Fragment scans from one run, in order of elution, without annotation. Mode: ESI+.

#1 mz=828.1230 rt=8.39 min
strong (>30%): 536.3198 538.3354
medium (5-30%): 346.1848 572.2966
weak (<5%): 132.1016 184.0727 190.1074 333.1766 372.2013 373.2093 386.2159 426.2472 466.2765 468.2599 664.2291 666.2417 700.2097

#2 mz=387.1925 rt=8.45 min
strong (>30%): 331.1290
medium (5-30%): 175.0147 231.0776 261.0710 275.0663 327.1927 355.1501 355.1877 369.2020
weak (<5%): 83.0483 295.1666 309.1819 313.1773 323.1973 327.1563 341.2088 369.1654 369.2393

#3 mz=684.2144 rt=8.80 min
strong (>30%): 520.3243 522.3403
medium (5-30%): 386.2157 556.2986
weak (<5%): 333.1773 346.1821 426.2484

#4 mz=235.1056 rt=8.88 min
strong (>30%): 151.0384 235.1052
medium (5-30%): 111.0530
weak (<5%): 152.0417

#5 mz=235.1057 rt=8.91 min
strong (>30%): 151.0384 235.1052
medium (5-30%): 111.0530
weak (<5%): 152.0416

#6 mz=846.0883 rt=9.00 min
strong (>30%): 518.3080 520.3236
medium (5-30%): 346.1841 386.2156 440.2615 519.3137 521.3271 522.3388 554.2850 556.2999 682.1969 684.2104
weak (<5%): 132.1010 190.1066 333.1761 347.1920 373.2071 412.2298

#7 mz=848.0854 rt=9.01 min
strong (>30%): 518.3085 520.3235
medium (5-30%): 184.0730 333.1774 346.1844 386.2148 440.2617 519.3160 522.3362 556.2937 684.2022
weak (<5%): 132.1011 347.1927 373.2083 554.2858 558.2994 682.1960 686.2136

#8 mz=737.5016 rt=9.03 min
strong (>30%): 737.4989
weak (<5%): 574.3655

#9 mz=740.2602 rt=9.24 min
strong (>30%): 574.3712 575.3751 576.3847
medium (5-30%): 104.1066 132.1020 440.2591 480.2935 577.3935 578.3906
weak (<5%): 138.9485 146.1375 164.1583 173.9858 187.2166 301.6876 303.1544 390.9306 680.6374

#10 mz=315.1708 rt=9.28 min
strong (>30%): 154.1080 170.0851 315.1700
medium (5-30%): 171.0886
weak (<5%): 114.9608 115.9670 153.1018 155.1116 181.0860 186.1643

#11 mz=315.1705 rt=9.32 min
strong (>30%): 154.1078 170.0849 315.1690
weak (<5%): 114.9607 115.9672 153.1015 181.0858 186.1640 251.0571 283.1120 283.1683 297.1827 297.3335

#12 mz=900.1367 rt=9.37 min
strong (>30%): 572.3553 574.3710
medium (5-30%): 132.1012 190.1064 320.1685 400.2310 494.3095 573.3605 576.3862 608.3304 610.3477 736.2435 738.2596
weak (<5%): 264.1424 360.1998 426.2479 440.2616 520.3232

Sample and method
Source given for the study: environmental samples
MS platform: LTQ Orbitrap Elite
Setting: surf zone
Material: seawater or river water
Extract: PPL solid-phase extraction
Latitude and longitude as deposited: 32.58 N, 117.13 W
Site: Imperial Beach
Method: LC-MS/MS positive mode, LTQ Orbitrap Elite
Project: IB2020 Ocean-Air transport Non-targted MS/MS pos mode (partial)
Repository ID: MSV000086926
